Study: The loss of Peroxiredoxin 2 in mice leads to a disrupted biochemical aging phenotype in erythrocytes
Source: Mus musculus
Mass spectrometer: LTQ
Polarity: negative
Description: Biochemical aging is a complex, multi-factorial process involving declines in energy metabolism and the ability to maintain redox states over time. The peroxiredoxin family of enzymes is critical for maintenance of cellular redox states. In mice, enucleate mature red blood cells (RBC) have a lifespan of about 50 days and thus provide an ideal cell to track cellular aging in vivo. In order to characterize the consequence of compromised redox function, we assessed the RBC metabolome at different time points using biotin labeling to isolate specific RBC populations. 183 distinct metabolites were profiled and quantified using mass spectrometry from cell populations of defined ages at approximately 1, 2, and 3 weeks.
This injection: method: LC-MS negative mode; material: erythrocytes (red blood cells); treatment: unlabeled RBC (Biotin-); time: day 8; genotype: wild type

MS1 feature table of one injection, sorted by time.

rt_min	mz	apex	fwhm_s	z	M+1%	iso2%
4.93	686.1	1.4e3	5	-	-	-
4.93	565.5	1.4e3	3	-	-	-
4.93	639.2	1.3e3	7	-	-	-
4.93	608.6	1.2e3	3	-	-	-
4.93	727.2	1.0e3	3	-	-	-
4.93	876.5	9.9e2	3	-	-	-
4.93	455.7	9.9e2	5	-	-	-
4.94	266.4	7.0e3	3	-	-	-
4.94	379.3	5.1e3	2	-	-	-
4.94	316.7	5.1e3	4	-	-	-
4.94	302.8	4.2e3	4	-	-	-
4.94	378.3	3.4e3	3	-	-	-
4.94	345.1	3.0e3	2	-	-	-
4.94	353.3	2.8e3	2	-	-	-
4.94	342.7	2.8e3	2	-	-	-
4.94	194.3	2.7e3	7	-	-	-
4.94	559.9	2.7e3	2	-	-	-
4.94	274.1	2.5e3	2	-	-	-
4.94	556.4	2.3e3	3	-	-	-
4.94	300.5	2.3e3	3	-	-	-
4.94	574.2	2.2e3	5	-	-	-
4.94	291.2	2.1e3	4	-	-	-
4.94	420.2	1.9e3	3	-	-	-
4.94	359.1	1.9e3	3	-	-	-
4.94	509.1	1.6e3	2	-	-	-
4.94	590.8	1.4e3	5	-	-	-
4.94	847.9	1.3e3	4	-	-	-
4.94	856.4	1.3e3	4	-	-	-
4.94	658.9	1.2e3	4	-	-	-
4.94	486.6	9.6e2	3	-	-	-
4.94	735.2	9.5e2	7	-	-	-
4.94	242.5	4.6e3	5	-	-	-
4.94	364.0	2.3e3	1	-	-	-
4.94	478.3	2.0e3	2	-	-	-
4.94	344.2	1.6e3	2	-	-	-
4.94	329.7	1.4e3	2	-	-	-
4.94	288.0	1.4e3	3	-	-	-
4.94	517.4	1.3e3	7	-	-	-
4.94	476.3	1.2e3	4	-	-	-
4.95	105.8	9.3e3	3	-	-	-
4.95	250.3	6.7e3	3	-	-	-
4.95	354.3	2.2e3	5	-	-	-
4.95	389.1	1.9e3	3	-	-	-
4.95	341.1	1.8e3	3	-	-	-
4.95	395.9	1.8e3	7	-	-	-
4.95	246.4	1.8e3	4	-	-	-
4.95	398.1	1.6e3	3	-	-	-
4.95	375.1	1.5e3	4	-	-	-
4.95	505.5	1.4e3	5	-	-	-
4.96	297.2	1.1e4	2	-	-	-
4.96	373.7	4.7e3	3	-	-	-
4.96	292.6	2.7e3	5	-	-	-
4.96	606.2	2.1e3	3	1	56	-
4.96	459.1	1.9e3	2	-	-	-
4.96	442.6	1.8e3	4	-	-	-
4.96	426.5	1.6e3	3	-	-	-
4.96	555.7	1.6e3	4	-	-	-
4.96	414.4	1.6e3	14	-	-	-
4.96	448.3	1.2e3	3	-	-	-
4.97	311.1	9.6e3	2	-	-	-
4.97	144.3	6.9e3	4	-	-	-
4.97	556.1	5.3e3	5	-	-	-
4.97	202.9	2.7e3	4	-	-	-
4.97	110.2	1.7e3	2	-	-	-
4.97	393.5	1.5e3	3	-	-	-
4.97	410.4	1.5e3	3	-	-	-
4.97	795.2	1.4e3	2	-	-	-
4.97	438.1	1.3e3	5	-	-	-
4.97	427.1	1.0e3	8	-	-	-
4.97	614.6	1.0e3	3	-	-	-
4.97	626.4	1.0e3	3	-	-	-
4.97	808.9	9.6e2	4	-	-	-
4.97	474.5	2.7e3	3	-	-	-
4.97	100.5	2.2e3	3	-	-	-
4.97	218.1	1.8e3	11	-	-	-
4.97	394.1	1.7e3	3	-	-	-
4.97	544.3	1.6e3	2	-	-	-
4.97	453.1	1.3e3	3	-	-	-
4.97	420.6	1.0e3	4	-	-	-
4.97	585.2	9.9e2	4	1	59	-
4.98	250.9	8.6e3	3	-	-	-
4.98	418.3	3.9e3	3	-	-	-
4.98	480.1	3.5e3	4	-	-	-
4.98	456.4	2.4e3	3	1	49	-
4.98	479.1	1.4e3	2	-	-	-
4.98	584.2	1.1e3	10	-	-	-
4.98	485.3	1.0e3	3	-	-	-
4.99	356.4	2.8e3	4	-	-	-
4.99	433.2	1.7e3	3	-	-	-
4.99	459.3	1.3e3	4	-	-	-
4.99	807.9	1.1e3	4	-	-	-
4.99	366.5	9.7e2	5	-	-	-
4.99	470.2	9.3e2	8	-	-	-
4.99	399.2	3.2e3	4	-	-	-
4.99	301.3	2.6e3	4	-	-	-
4.99	526.2	2.2e3	2	-	-	-
4.99	373.4	1.6e3	4	-	-	-
4.99	502.4	1.6e3	3	-	-	-
5.00	718.5	1.6e3	2	-	-	-
5.00	321.8	1.2e3	2	-	-	-
5.00	443.3	1.1e3	2	-	-	-
5.00	462.0	1.1e3	3	-	-	-
5.00	426.5	1.0e3	6	-	-	-
5.00	322.6	1.0e3	9	-	-	-
5.01	653.0	4.0e3	2	1	20	-
5.01	449.1	3.7e3	2	-	-	-
5.01	407.0	1.2e3	2	-	-	-
5.02	327.3	6.1e3	3	-	-	-
5.02	338.4	2.6e3	5	-	-	-
5.02	450.2	1.9e3	4	-	-	-
5.03	266.4	6.5e3	2	-	-	-
5.03	504.2	3.5e3	1	-	-	-
5.03	321.2	1.6e3	4	-	-	-
5.03	398.5	1.0e3	3	-	-	-
5.03	768.6	9.3e2	8	-	-	-
5.03	430.3	9.9e2	3	-	-	-
5.04	512.2	1.6e3	3	-	-	-
5.04	363.3	1.6e3	8	-	-	-
5.04	527.2	1.3e3	3	-	-	-
5.05	833.0	1.4e3	5	-	-	-
5.05	401.7	1.2e3	4	-	-	-
5.05	473.3	1.1e3	5	-	-	-
5.05	527.6	1.1e3	7	-	-	-
5.05	457.0	9.8e2	2	-	-	-
5.05	261.1	7.3e3	2	-	-	-
5.05	323.2	2.4e3	4	-	-	-
5.05	758.2	1.7e3	3	-	-	-
5.05	442.4	1.6e3	5	-	-	-
5.05	476.8	1.5e3	6	-	-	-
5.05	324.2	1.4e3	7	-	-	-
5.05	349.6	1.0e3	3	-	-	-
5.06	298.3	8.0e3	2	-	-	-
5.06	387.0	2.5e3	8	-	-	-
5.06	262.2	2.4e3	3	-	-	-
5.06	406.6	2.2e3	4	-	-	-
5.06	358.7	2.0e3	2	-	-	-
5.06	490.6	1.8e3	4	-	-	-
5.06	337.4	1.6e3	5	-	-	-
5.06	400.2	1.6e3	6	-	-	-
5.06	380.2	1.4e3	3	-	-	-
5.06	454.4	1.2e3	2	-	-	-
5.06	336.5	1.1e3	3	-	-	-
5.06	463.7	1.0e3	3	-	-	-
5.07	428.4	4.4e3	2	-	-	-
5.07	221.2	4.0e3	3	-	-	-
5.07	387.3	3.1e3	2	-	-	-
5.07	519.3	1.7e3	3	-	-	-
5.07	544.1	1.6e3	4	-	-	-
5.07	386.3	1.5e3	5	-	-	-
5.07	416.5	1.4e3	3	-	-	-
5.07	581.3	1.3e3	4	-	-	-
5.07	396.1	1.2e3	5	-	-	-
5.07	515.5	1.1e3	4	-	-	-
5.07	531.2	1.0e3	4	-	-	-
5.08	267.2	9.0e3	3	-	-	-
5.08	239.1	5.5e3	3	-	-	-
5.08	832.0	3.9e3	4	-	-	-
5.08	414.0	3.3e3	2	-	-	-
5.08	455.1	3.1e3	2	-	-	-
5.08	406.1	1.5e3	5	-	-	-
5.08	509.5	1.5e3	5	-	-	-
5.08	580.2	1.3e3	3	-	-	-
5.08	382.2	1.3e3	3	-	-	-
5.08	523.3	1.1e3	1	-	-	-
5.08	443.5	1.0e3	4	-	-	-
5.08	242.6	4.1e3	3	-	-	-
5.08	417.1	2.9e3	5	-	-	-
5.08	453.5	2.1e3	2	-	-	-
5.08	445.1	2.1e3	3	-	-	-
5.08	392.5	2.0e3	8	-	-	-
5.08	391.1	1.5e3	5	-	-	-
5.08	452.6	1.2e3	4	-	-	-
5.08	476.3	1.1e3	2	-	-	-
5.08	405.4	1.1e3	5	-	-	-
5.08	648.4	1.1e3	4	-	-	-
5.08	634.2	1.1e3	3	1	56	-
5.09	266.4	1.3e4	1	-	-	-
5.09	401.0	3.0e3	5	-	-	-
5.09	347.1	2.9e3	4	-	-	-
5.09	558.4	2.1e3	4	-	-	-
5.09	507.5	1.4e3	2	-	-	-
5.09	506.6	1.1e3	2	-	-	-
5.10	274.0	1.2e4	2	-	-	-
5.10	327.3	7.3e3	4	-	-	-
5.10	265.3	4.6e3	4	-	-	-
5.10	349.1	2.3e3	2	-	-	-
5.10	867.9	1.3e3	3	-	-	-
5.10	448.8	1.3e3	4	-	-	-
5.10	698.2	1.0e3	7	-	-	-
5.10	846.0	9.3e2	5	-	-	-
5.11	344.2	1.0e4	2	-	-	-
5.11	206.3	9.8e3	2	-	-	-
5.11	137.1	9.7e3	102	-	-	-
5.11	282.5	3.3e3	4	-	-	-
5.11	237.2	3.0e3	5	-	-	-
5.11	434.8	1.9e3	4	-	-	-
5.11	218.3	1.9e3	3	-	-	-
5.11	463.4	1.5e3	3	-	-	-
5.11	288.3	1.5e3	8	-	-	-
5.11	509.3	1.1e3	5	-	-	-
5.11	335.0	1.3e4	2	1	32	-
5.11	728.2	2.9e3	2	1	43	-
5.11	424.3	1.9e3	4	-	-	-
5.11	290.5	1.7e3	4	-	-	-
5.11	869.9	1.5e3	6	-	-	-
5.11	733.0	1.5e3	3	-	-	-
5.11	380.7	1.5e3	4	-	-	-
5.11	677.3	1.4e3	3	-	-	-
5.11	480.2	1.4e3	2	-	-	-
5.11	883.9	1.2e3	4	-	-	-
5.11	553.6	9.4e2	2	-	-	-
5.12	372.3	3.2e3	4	-	-	-
5.12	796.2	1.6e3	4	-	-	-
5.12	554.3	1.3e3	4	-	-	-
5.12	479.2	1.3e3	3	-	-	-
5.12	563.2	1.3e3	3	-	-	-
5.13	418.0	2.2e3	4	-	-	-
5.13	808.6	1.4e3	5	-	-	-
5.13	397.6	1.4e3	4	-	-	-
5.13	579.3	1.3e3	8	-	-	-
5.14	273.3	4.9e3	3	-	-	-
5.14	760.5	2.4e3	3	-	-	-
5.14	734.3	1.8e3	5	-	-	-
5.14	458.4	1.7e3	7	-	-	-
5.14	746.7	1.3e3	3	-	-	-
5.14	263.1	9.1e3	2	-	-	-
5.14	389.3	7.3e3	2	-	-	-
5.14	350.1	1.9e3	2	-	-	-
5.14	834.1	1.5e3	6	1	64	-
5.14	612.3	1.1e3	4	-	-	-
5.14	434.3	1.1e3	8	-	-	-
5.14	576.3	1.0e3	5	-	-	-
5.14	823.5	1.0e3	3	-	-	-
5.15	370.7	1.1e4	2	-	-	-
5.15	712.2	2.6e3	4	1	46	-
5.15	847.0	1.7e3	6	-	-	-
5.15	436.1	1.4e3	6	-	-	-
5.15	459.2	1.2e3	3	-	-	-
5.16	362.2	5.2e3	4	-	-	-
5.16	383.4	2.2e3	3	-	-	-
5.16	433.4	1.9e3	3	-	-	-
5.16	398.0	1.7e3	2	-	-	-
5.16	542.5	1.3e3	4	-	-	-
5.16	869.3	9.9e2	3	-	-	-
5.17	424.3	5.1e3	2	-	-	-
5.17	877.4	2.0e3	6	-	-	-
5.17	432.4	2.0e3	5	-	-	-
5.17	204.2	1.9e3	11	-	-	-
5.17	454.1	1.9e3	2	-	-	-
5.17	522.2	1.4e3	6	-	-	-
5.17	466.4	1.3e3	2	-	-	-
5.17	291.2	1.1e4	3	-	-	-
5.17	265.3	8.7e3	2	-	-	-
5.17	212.2	4.4e3	14	-	-	-
5.17	324.9	4.2e3	4	-	-	-
5.17	230.1	4.1e3	12	-	-	-
5.17	555.5	1.3e3	3	-	-	-
5.18	656.2	3.4e3	2	1	42	-
5.18	757.1	3.1e3	2	-	-	-
5.18	471.3	3.1e3	4	-	-	-
5.18	488.6	2.6e3	2	-	-	-
5.18	488.0	1.8e3	5	-	-	-
5.18	493.4	1.5e3	3	-	-	-
5.18	480.7	1.5e3	3	-	-	-
5.18	570.5	1.3e3	3	1	56	-
5.18	492.4	1.2e3	2	-	-	-
5.18	714.3	1.2e3	8	-	-	-
5.19	316.7	1.0e4	3	-	-	-
5.19	355.3	8.1e3	3	-	-	-
5.19	380.3	7.1e3	3	-	-	-
5.19	416.2	6.8e3	7	-	-	-
5.19	268.4	5.6e3	3	-	-	-
5.19	288.1	3.9e3	2	-	-	-
5.19	486.4	2.6e3	3	-	-	-
5.19	360.0	2.5e3	3	-	-	-
5.19	491.3	2.2e3	2	-	-	-
5.19	494.2	2.1e3	5	-	-	-
5.19	512.7	2.0e3	5	-	-	-
5.19	476.0	1.9e3	4	-	-	-
5.19	821.2	1.3e3	7	-	-	-
5.19	595.1	1.0e3	5	-	-	-
5.19	305.2	9.8e3	4	-	-	-
5.19	282.4	4.8e3	8	-	-	-
5.19	461.5	3.1e3	3	-	-	-
5.19	574.4	2.8e3	3	-	-	-
5.19	128.2	2.7e3	18	-	-	-
5.19	836.4	1.4e3	3	-	-	-
5.20	461.1	5.2e3	7	-	-	-
5.20	415.0	3.1e3	6	-	-	-
5.20	457.2	2.8e3	4	-	-	-
5.20	849.0	1.9e3	4	-	-	-
5.20	821.7	1.7e3	4	-	-	-
5.20	498.4	1.6e3	4	-	-	-
5.20	543.2	1.2e3	3	-	-	-
5.20	542.0	9.2e2	5	-	-	-
5.21	404.3	9.4e3	2	-	-	-
5.21	221.3	8.4e3	2	-	-	-
5.21	388.2	2.3e3	2	-	-	-
5.21	833.8	1.7e3	4	-	-	-
5.21	365.7	1.6e3	4	-	-	-
5.21	645.4	1.5e3	3	-	-	-
5.21	902.0	1.5e3	2	-	-	-
5.21	514.3	1.3e3	2	-	-	-
5.22	770.2	9.0e3	2	-	-	-
5.22	314.4	7.9e3	5	-	-	-
5.22	220.3	3.9e3	3	-	-	-
5.22	808.0	3.3e3	5	-	-	-
5.22	748.5	2.5e3	4	-	-	-
5.22	156.2	2.5e3	8	-	-	-
5.22	421.3	2.4e3	5	-	-	-
5.22	772.3	1.7e3	2	-	-	-
5.22	617.2	1.5e3	3	-	-	-
5.22	902.9	1.4e3	5	-	-	-
5.22	775.7	1.4e3	3	-	-	-
5.22	715.5	1.1e3	3	-	-	-
5.22	105.9	9.0e3	5	-	-	-
5.22	476.4	8.7e3	4	-	-	-
5.22	414.5	5.3e3	2	-	-	-
5.22	415.3	5.1e3	3	-	-	-
5.22	556.2	2.6e3	4	1	36	-
5.22	530.1	2.5e3	3	-	-	-
5.22	722.4	2.5e3	4	-	-	-
5.22	746.4	2.4e3	5	-	-	-
5.22	661.5	1.5e3	5	-	-	-
5.22	524.2	1.4e3	7	-	-	-
5.22	450.2	1.3e3	3	-	-	-
5.23	479.0	6.0e3	2	-	-	-
5.23	322.5	5.7e3	3	-	-	-
5.23	460.5	5.2e3	5	-	-	-
5.23	480.0	4.0e3	4	-	-	-
5.23	518.4	4.0e3	3	-	-	-
5.23	420.4	3.0e3	2	-	-	-
5.23	538.2	1.9e3	3	-	-	-
5.23	542.4	1.3e3	3	-	-	-
5.23	875.3	1.0e3	3	-	-	-
5.24	438.2	7.7e3	4	-	-	-
5.24	369.3	7.6e3	2	-	-	-
5.24	644.1	6.6e3	3	-	-	-
5.24	146.1	6.6e3	32	-	-	-
5.24	322.3	5.8e3	4	-	-	-
5.24	515.3	4.3e3	4	-	-	-
5.24	569.2	4.2e3	1	-	-	-
5.24	519.1	3.1e3	4	-	-	-
5.24	541.2	1.8e3	4	-	-	-
5.24	596.3	1.5e3	2	-	-	-
5.24	696.5	1.2e3	4	-	-	-
5.25	262.1	1.3e4	2	-	-	-
5.25	268.6	1.1e4	2	-	-	-
5.25	289.2	1.0e4	3	1	32	-
5.25	388.1	7.1e3	2	-	-	-
5.25	303.3	5.4e3	4	-	-	-
5.25	438.4	4.5e3	4	-	-	-
5.25	508.3	4.3e3	3	-	-	-
5.25	407.3	4.1e3	5	-	-	-
5.25	354.6	4.1e3	3	-	-	-
5.25	525.2	3.6e3	4	-	-	-
5.25	485.2	3.2e3	5	-	-	-
5.25	482.3	3.0e3	3	-	-	-
5.25	422.3	2.7e3	3	-	-	-
5.25	224.3	2.5e3	5	-	-	-
5.25	638.4	2.0e3	3	-	-	-
5.25	694.6	1.8e3	3	-	-	-
5.25	537.1	1.7e3	4	-	-	-
5.25	110.2	1.6e3	10	-	-	-
5.25	868.2	1.6e3	6	-	-	-
5.25	778.2	1.4e3	5	-	-	-
5.25	620.7	1.3e3	6	-	-	-
5.25	697.5	1.2e3	4	-	-	-
5.25	454.4	1.3e4	2	-	-	-
5.25	417.2	1.2e4	7	-	-	-
5.25	453.2	1.2e4	3	-	-	-
5.25	760.3	1.2e4	2	-	-	-
5.25	473.0	1.0e4	3	-	-	-
5.25	792.0	9.8e3	3	-	-	-
5.25	370.8	5.3e3	5	-	-	-
5.25	442.4	5.3e3	5	-	-	-
5.25	478.2	4.0e3	6	-	-	-
5.25	771.9	3.9e3	3	-	-	-
5.25	433.4	3.8e3	5	-	-	-
5.25	431.3	3.7e3	3	-	-	-
5.25	481.2	3.7e3	3	-	-	-
5.25	770.8	3.3e3	2	-	-	-
5.25	302.4	3.3e3	4	-	-	-
5.25	483.3	3.2e3	4	-	-	-
5.25	756.7	3.1e3	6	-	-	-
5.25	484.5	3.0e3	3	-	-	-
5.25	100.2	2.9e3	20	-	-	-
5.25	581.2	2.4e3	3	-	-	-
5.25	637.2	2.1e3	3	-	-	-
5.25	234.2	2.0e3	7	-	-	-
5.25	822.3	1.7e3	3	-	-	-
5.25	531.3	1.6e3	7	-	-	-
5.26	358.1	1.2e4	4	-	-	-
5.26	474.3	1.1e4	6	-	-	-
5.26	418.2	9.7e3	3	-	-	-
5.26	373.2	7.3e3	3	-	-	-
5.26	833.0	4.5e3	4	-	-	-
5.26	361.1	4.1e3	5	-	-	-
5.26	463.3	4.0e3	5	-	-	-
5.26	762.4	2.5e3	4	-	-	-
